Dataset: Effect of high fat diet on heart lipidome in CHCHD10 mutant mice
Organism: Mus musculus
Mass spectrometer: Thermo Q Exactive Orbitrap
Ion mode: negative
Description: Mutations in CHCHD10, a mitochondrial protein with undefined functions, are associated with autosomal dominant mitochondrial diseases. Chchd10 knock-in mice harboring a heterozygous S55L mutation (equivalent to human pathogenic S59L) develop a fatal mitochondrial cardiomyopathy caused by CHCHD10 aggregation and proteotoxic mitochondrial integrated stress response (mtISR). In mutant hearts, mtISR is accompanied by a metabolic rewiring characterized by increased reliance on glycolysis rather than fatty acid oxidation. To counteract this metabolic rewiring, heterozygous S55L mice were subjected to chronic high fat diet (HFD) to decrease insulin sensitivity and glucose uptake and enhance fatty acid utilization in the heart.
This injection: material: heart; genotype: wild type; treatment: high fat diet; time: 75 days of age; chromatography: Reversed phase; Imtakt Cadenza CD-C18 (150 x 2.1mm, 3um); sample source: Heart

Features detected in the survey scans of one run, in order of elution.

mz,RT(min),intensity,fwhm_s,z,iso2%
1494.093,19.54,1.6e5,7,-,-
828.574,19.54,1.0e5,11,-,-
813.540,19.56,4.2e5,11,1,-
894.623,19.56,4.0e5,7,1,-
1518.092,19.56,2.9e5,7,1,-
760.587,19.56,1.7e5,10,-,-
890.592,19.56,1.3e5,8,-,-
296.688,19.56,1.2e5,7,-,-
848.518,19.56,1.0e5,5,-,-
1580.163,19.58,4.6e5,17,1,-
1266.984,19.58,1.1e5,8,-,-
751.084,19.58,1.1e5,10,-,-
738.544,19.58,1.0e5,7,-,-
1512.137,19.60,6.6e5,7,1,-
1554.140,19.60,5.2e5,13,1,64
874.578,19.60,4.2e5,11,1,-
1381.857,19.60,2.6e5,9,1,-
1452.078,19.60,2.3e5,7,1,-
880.502,19.60,1.7e5,7,-,-
592.365,19.60,1.1e5,7,-,-
265.148,19.60,1.1e5,8,-,-
986.171,19.62,3.6e5,8,2,-
870.621,19.62,2.3e5,9,-,-
746.575,19.62,2.1e5,8,-,-
773.532,19.62,9.5e4,20,-,-
1594.199,19.64,6.3e5,8,1,47
1562.148,19.64,2.6e5,14,1,-
839.558,19.64,1.8e5,28,-,-
969.586,19.64,1.4e5,9,-,-
1479.098,19.64,1.2e5,7,-,-
1367.473,19.64,1.2e5,10,-,-
340.203,19.64,6.1e4,23,-,-
1379.974,19.66,2.6e5,6,2,-
1037.588,19.66,1.5e5,9,-,-
1488.138,19.68,2.2e5,8,1,49
800.560,19.68,2.0e5,16,-,-
774.586,19.68,1.8e5,11,1,-
884.576,19.68,1.8e5,9,-,-
208.154,19.70,5.3e5,11,-,-
1509.174,19.70,4.4e5,8,1,-
1535.187,19.70,4.2e5,7,1,-
916.572,19.70,3.7e5,13,1,-
831.970,19.70,2.9e5,10,2,-
208.405,19.70,2.6e5,10,-,-
962.567,19.70,2.1e5,11,-,-
1365.482,19.70,1.9e5,5,-,-
834.232,19.70,1.1e5,10,-,-
208.280,19.70,7.8e4,9,-,-
820.620,19.72,6.9e5,14,-,-
1365.976,19.72,5.7e5,418,1,-
1562.257,19.72,2.2e5,8,1,56
786.601,19.72,1.8e5,8,-,-
601.516,19.72,1.8e5,10,-,-
1526.174,19.72,1.2e5,7,-,-
988.697,19.76,1.1e5,12,-,-
676.527,19.76,8.1e4,7,-,-
200.910,19.76,7.0e4,12,-,-
1235.749,19.77,7.5e5,23,1,-
793.600,19.77,4.6e5,12,-,-
821.623,19.77,4.3e5,13,-,-
1553.202,19.77,4.0e5,9,1,-
1355.843,19.77,3.9e5,10,1,44
923.647,19.77,2.1e5,15,-,-
1551.182,19.77,1.5e5,9,1,-
918.579,19.77,1.1e5,8,-,-
1590.151,19.79,2.1e5,8,1,-
798.605,19.79,2.1e5,14,-,-
1482.906,19.79,1.1e5,6,-,-
845.634,19.79,1.0e5,10,-,-
652.514,19.79,7.6e4,8,-,-
1514.153,19.81,5.7e5,8,1,44
876.617,19.81,3.5e5,16,-,-
1233.734,19.81,1.3e5,16,-,-
878.534,19.81,1.1e5,10,-,-
872.653,19.81,9.9e4,14,1,-
1522.123,19.83,4.9e5,8,1,44
848.596,19.83,4.1e5,14,-,-
1485.177,19.83,3.3e5,7,1,42
857.565,19.83,2.1e5,8,-,-
1537.202,19.83,1.7e5,16,1,-
1547.122,19.83,1.5e5,12,1,-
1579.219,19.83,1.4e5,6,-,-
1573.140,19.83,1.1e5,20,1,81
1568.192,19.83,1.1e5,7,-,-
1521.109,19.83,1.0e5,10,-,-
1494.092,19.83,9.2e4,8,-,-
214.659,19.83,8.5e4,8,-,-
1503.098,19.83,7.7e4,12,-,-
762.543,19.83,7.7e4,20,-,-
816.577,19.85,6.8e5,15,1,-
769.620,19.85,2.9e5,8,1,-
885.549,19.85,2.7e5,3,1,-
746.515,19.85,2.7e5,8,-,-
1454.097,19.85,2.6e5,7,1,36
764.524,19.85,2.2e5,5,-,-
1511.187,19.85,2.0e5,17,1,53
826.560,19.85,1.4e5,5,-,-
762.508,19.85,1.2e5,9,-,-
1478.094,19.85,1.1e5,8,1,77
828.575,19.85,8.9e4,9,-,-
1589.157,19.85,7.6e4,5,-,-
775.603,19.85,5.6e4,9,-,-
1542.174,19.87,1.9e5,12,1,-
842.630,19.87,1.7e5,15,-,-
1261.765,19.87,1.6e5,15,1,-
877.622,19.87,1.5e5,10,-,-
847.569,19.87,1.4e5,12,-,-
1507.131,19.87,1.1e5,8,-,-
942.586,19.87,9.8e4,10,-,-
726.027,19.87,6.1e4,8,-,-
613.517,19.89,6.7e5,10,1,8
866.592,19.89,3.9e5,14,1,-
837.546,19.89,1.9e5,9,-,-
928.617,19.89,1.7e5,15,-,-
1173.735,19.89,1.5e5,7,-,-
819.616,19.89,1.4e5,14,-,-
879.548,19.89,1.4e5,13,-,-
1520.105,19.89,1.2e5,24,-,-
913.630,19.89,1.0e5,8,1,-
856.504,19.89,9.0e4,9,1,-
913.479,19.89,7.5e4,6,-,-
856.552,19.89,7.2e4,7,-,-
1495.095,19.89,6.8e4,12,-,-
875.614,19.91,6.7e5,15,-,-
897.634,19.91,4.5e5,15,1,19
1237.762,19.91,3.4e5,44,-,-
586.497,19.91,2.0e5,9,1,31
862.520,19.91,1.4e5,6,1,-
1234.737,19.91,1.2e5,14,-,-
535.520,19.91,1.2e5,9,-,-
1263.073,19.91,9.9e4,7,-,-
1279.827,19.93,4.1e5,10,1,36
628.553,19.93,2.9e5,16,1,8
811.526,19.93,2.4e5,12,-,-
695.504,19.93,2.3e5,9,1,-
789.537,19.93,1.4e5,7,-,-
890.630,19.93,1.3e5,9,1,-
249.978,19.93,1.2e5,166,-,-
994.598,19.93,1.1e5,13,1,-
843.632,19.93,8.6e4,12,-,-
930.546,19.93,8.3e4,9,-,-
1502.097,19.93,7.8e4,10,-,-
944.603,19.93,7.7e4,5,-,-
722.606,19.93,7.1e4,7,-,-
625.553,19.93,6.3e4,5,-,-
866.629,19.95,3.9e5,21,1,-
760.566,19.95,1.1e5,8,-,-
934.619,19.95,9.3e4,8,1,-
618.524,19.95,8.4e4,7,-,-
853.532,19.95,7.6e4,8,-,-
645.543,19.97,2.5e5,13,1,-
896.640,19.97,2.1e5,9,-,-
810.530,19.97,1.7e5,27,-,-
870.565,19.97,1.3e5,9,1,-
910.617,19.97,7.4e4,5,-,-
1331.819,19.97,6.4e4,7,-,-
825.606,19.99,3.9e5,9,1,23
722.550,19.99,3.6e5,10,1,17
1564.167,19.99,1.9e5,10,-,-
1504.112,19.99,1.7e5,7,1,70
1591.186,19.99,1.1e5,7,-,-
1561.209,19.99,1.0e5,10,1,-
877.532,19.99,7.2e4,8,-,-
625.517,19.99,5.8e4,21,-,-
902.510,19.99,5.8e4,8,-,-
1535.188,19.99,5.6e4,12,-,-
1588.154,19.99,5.5e4,12,-,-
929.528,20.01,9.1e4,14,-,-
851.519,20.01,7.6e4,26,1,-
888.605,20.01,6.7e4,9,1,-
861.540,20.02,5.8e5,12,-,-
1554.127,20.02,4.3e5,9,1,64
912.536,20.02,3.7e5,9,1,-
1576.108,20.02,1.3e5,7,1,36
1571.124,20.02,1.0e5,12,1,-
1552.108,20.02,9.6e4,7,1,-
1135.721,20.02,9.4e4,12,1,-
963.644,20.02,9.4e4,7,1,-
612.514,20.02,8.2e4,8,-,-
1199.801,20.02,6.8e4,5,1,-
1568.103,20.02,6.5e4,6,1,-
775.981,20.02,5.7e4,7,-,-
950.610,20.02,5.6e4,13,-,-
839.560,20.04,4.2e5,21,1,-
622.542,20.04,4.2e5,10,1,-
639.533,20.04,3.8e5,9,1,-
906.516,20.04,1.5e5,10,1,-
918.661,20.04,1.4e5,12,1,-
1034.739,20.04,7.6e4,12,1,-
980.524,20.04,7.2e4,9,1,-
797.549,20.04,6.3e4,6,-,-
584.526,20.06,1.8e5,8,1,-
1544.105,20.06,1.5e5,13,1,-
601.516,20.06,1.3e5,8,1,-
782.570,20.06,1.2e5,14,1,-
715.577,20.06,1.1e5,10,-,-
1528.109,20.06,8.9e4,10,1,-
789.548,20.06,8.9e4,20,-,-
963.494,20.06,8.7e4,9,1,-
1549.139,20.06,8.3e4,9,-,-
888.573,20.06,6.0e4,10,-,-
1522.122,20.08,3.7e5,9,1,59
1238.770,20.08,2.5e5,26,-,-
786.527,20.08,1.9e5,10,1,-
824.619,20.08,1.1e5,8,-,-
1496.106,20.08,9.4e4,9,1,95
1531.131,20.08,6.0e4,13,-,-
481.333,20.08,5.6e4,27,-,-
842.533,20.10,2.2e5,28,1,-
1559.184,20.10,6.5e4,10,-,-
906.629,20.10,6.1e4,13,-,-
1490.117,20.12,2.2e5,7,1,48
802.517,20.12,1.2e5,11,1,37
1538.114,20.12,8.3e4,11,1,-
931.638,20.12,6.3e4,8,-,-
948.520,20.12,5.4e4,8,-,-
868.645,20.14,4.7e5,11,1,16
829.535,20.14,3.9e5,12,1,10
908.639,20.14,3.7e5,11,1,-
862.561,20.14,3.2e5,9,-,-
807.551,20.14,2.6e5,9,1,-
880.530,20.14,2.5e5,9,1,-
820.548,20.14,2.0e5,12,1,-
1008.722,20.14,1.9e5,9,1,-
828.520,20.14,1.6e5,9,-,-
1540.131,20.14,1.2e5,7,1,-
874.511,20.14,9.9e4,9,1,-
1532.161,20.14,9.8e4,11,1,-
1512.102,20.14,9.0e4,9,1,-
897.518,20.14,7.3e4,12,-,-
688.530,20.14,5.8e4,11,-,-
931.492,20.14,5.6e4,6,1,-
790.575,20.16,2.2e5,16,-,-
892.643,20.16,2.1e5,11,1,-
976.696,20.16,1.9e5,8,1,23
760.566,20.16,1.9e5,11,1,-
943.674,20.16,1.6e5,11,1,-
1178.781,20.16,1.3e5,9,1,-
892.683,20.16,9.9e4,8,1,-
832.545,20.16,9.4e4,8,-,-
852.576,20.16,8.9e4,5,-,-
930.548,20.16,6.2e4,9,-,-
714.546,20.20,2.1e5,12,1,18
862.631,20.20,6.2e4,9,-,-
1184.723,20.20,5.7e4,16,-,-
838.560,20.22,4.9e5,13,-,-
1586.953,20.22,1.9e5,8,1,36
914.611,20.22,1.8e5,12,1,19
820.615,20.22,1.5e5,9,1,-
863.614,20.22,1.2e5,11,1,-
833.570,20.22,9.7e4,9,-,-
952.628,20.22,8.3e4,13,-,-
698.550,20.24,4.2e5,9,1,11
790.601,20.24,3.9e5,11,1,-
1152.764,20.24,2.4e5,11,1,29
855.549,20.24,1.5e5,12,1,-
1369.858,20.24,1.2e5,12,1,40
906.550,20.24,8.4e4,9,1,-
822.637,20.24,6.8e4,7,1,-
1164.747,20.24,6.6e4,13,-,-
800.627,20.26,6.2e5,8,1,14
866.628,20.26,1.3e5,13,-,-
1401.883,20.26,5.9e4,8,1,-
857.676,20.28,4.8e5,11,1,15
816.614,20.28,3.8e5,13,-,-
231.932,20.28,3.7e5,51,-,-
910.656,20.28,3.2e5,13,-,-
838.633,20.28,1.3e5,12,1,-
917.659,20.28,9.9e4,11,-,-
1183.719,20.28,7.9e4,15,-,-
866.664,20.28,7.9e4,13,1,-
1240.662,20.28,7.6e4,11,1,-
1271.704,20.28,6.3e4,15,1,-
757.617,20.30,2.6e5,8,1,-
1277.722,20.30,1.7e5,13,1,27
953.620,20.30,1.6e5,11,1,25
869.613,20.30,1.6e5,8,1,-
902.624,20.30,1.2e5,9,1,-
1225.707,20.30,1.1e5,18,1,-
1193.741,20.30,1.1e5,9,1,25
1294.707,20.30,8.1e4,9,1,-
593.373,20.30,7.7e4,7,2,-
235.926,20.30,6.7e4,31,-,-
737.571,20.30,6.1e4,7,-,-
248.922,20.30,5.7e4,21,-,-
682.531,20.30,5.6e4,6,-,-
834.635,20.32,4.7e5,8,1,20
807.617,20.32,2.2e5,7,1,43
755.580,20.32,1.8e5,12,-,-
896.580,20.32,1.7e5,8,1,45
265.148,20.32,1.4e5,23,-,-
632.886,20.32,1.1e5,23,-,-
979.695,20.32,8.6e4,8,2,-
681.528,20.32,7.7e4,14,-,-
869.680,20.32,6.8e4,8,1,-
601.896,20.32,6.6e4,27,-,-
297.244,20.32,6.2e4,5,-,-
933.039,20.32,5.4e4,6,-,-
635.883,20.34,1.3e5,18,1,-
808.586,20.36,1.9e5,12,1,-
1574.149,20.36,7.2e4,10,-,-
826.641,20.36,6.2e4,10,-,-
600.897,20.36,6.0e4,21,-,-
865.572,20.38,2.8e5,20,1,-
908.533,20.38,1.5e5,12,-,-
1551.228,20.38,1.5e5,7,1,53
1575.231,20.38,1.4e5,8,1,83
933.540,20.38,1.2e5,10,1,-
1566.183,20.38,1.0e5,8,1,-
900.552,20.38,9.9e4,12,-,-
200.647,20.38,9.0e4,9,-,-
783.635,20.38,7.3e4,12,-,-
954.526,20.38,6.4e4,9,-,-
1590.183,20.38,5.5e4,7,1,-
1582.158,20.39,5.9e5,8,1,52
841.572,20.39,3.1e5,12,-,-
872.641,20.39,2.3e5,14,1,-
886.539,20.39,1.5e5,9,-,-
965.661,20.39,9.3e4,7,-,-
965.511,20.39,8.7e4,8,1,-
960.669,20.39,6.7e4,9,1,-
989.509,20.39,6.4e4,9,1,-
887.554,20.41,4.9e5,14,1,-
1558.158,20.41,3.2e5,8,1,48
938.551,20.41,2.9e5,15,1,-
740.561,20.41,2.7e5,9,1,-
802.655,20.41,1.7e5,9,1,-
766.575,20.41,1.0e5,9,-,-
842.630,20.41,8.5e4,16,-,-
930.528,20.41,7.3e4,21,-,-
784.640,20.41,7.0e4,6,-,-
989.660,20.41,5.6e4,8,-,-
863.555,20.43,5.7e5,13,1,-
1239.782,20.43,2.3e5,20,1,39
862.536,20.43,2.0e5,12,-,-
1580.137,20.43,1.2e5,9,1,-
876.551,20.43,1.1e5,10,1,-
1235.749,20.45,4.4e5,25,1,-
914.552,20.45,3.3e5,13,1,-
932.536,20.45,1.4e5,13,-,-
955.542,20.45,1.1e5,15,1,-
846.670,20.45,1.0e5,10,-,-
1303.735,20.45,8.0e4,13,1,-
982.539,20.45,7.8e4,14,1,-
911.653,20.47,3.3e5,26,1,9
868.645,20.47,2.9e5,10,1,-
1344.119,20.47,2.9e5,8,1,43
1368.119,20.47,1.9e5,7,1,48
894.661,20.47,1.3e5,16,1,-
931.542,20.47,1.0e5,15,-,-
1006.538,20.47,6.4e4,14,-,-
876.716,20.49,1.3e5,9,-,-
905.749,20.49,8.6e4,6,-,-
654.571,20.49,7.2e4,5,-,-
611.504,20.49,5.9e4,6,-,-
564.535,20.51,7.2e5,9,1,8
751.621,20.51,1.8e5,9,1,-
890.728,20.51,1.5e5,9,1,-
724.520,20.53,2.9e5,10,1,-
709.459,20.53,1.6e5,8,1,-
934.656,20.53,1.0e5,10,1,-
736.567,20.53,9.8e4,9,-,-
904.745,20.53,8.5e4,9,-,-
699.430,20.53,8.3e4,7,-,-
1202.771,20.53,7.3e4,21,-,-
1347.135,20.53,7.0e4,9,-,-
928.525,20.53,6.7e4,25,-,-
858.719,20.53,6.0e4,8,1,-
689.401,20.55,1.2e5,8,1,70
870.655,20.55,1.0e5,16,1,-
707.528,20.55,5.6e4,8,-,-
725.380,20.55,5.6e4,7,-,-
1016.727,20.57,2.9e5,9,1,22
790.577,20.57,1.3e5,8,1,-
780.355,20.57,7.3e4,6,-,-
595.544,20.57,7.2e4,9,-,-
933.558,20.57,6.8e4,6,-,-
778.358,20.57,6.3e4,6,-,-
984.552,20.57,5.5e4,14,-,-
848.579,20.59,6.5e5,9,1,-
758.572,20.59,4.2e5,9,1,11
762.604,20.59,3.4e5,9,1,16
662.574,20.59,3.4e5,12,1,-
679.564,20.59,2.5e5,13,1,-
712.567,20.59,1.9e5,8,1,-
916.566,20.59,1.7e5,11,1,-
889.572,20.59,1.5e5,12,1,-
843.592,20.59,1.5e5,9,1,-
862.555,20.59,1.1e5,6,-,-
867.587,20.59,1.0e5,11,-,-
940.563,20.59,8.9e4,24,1,-
715.418,20.59,7.3e4,8,-,-
379.156,20.59,7.2e4,12,-,-
777.638,20.61,8.9e4,10,-,-
652.546,20.61,8.6e4,12,-,-
842.590,20.61,6.3e4,7,-,-
859.527,20.61,6.2e4,15,-,-
902.729,20.61,6.1e4,7,-,-
916.744,20.61,5.5e4,7,-,-
797.590,20.63,3.0e5,12,1,-
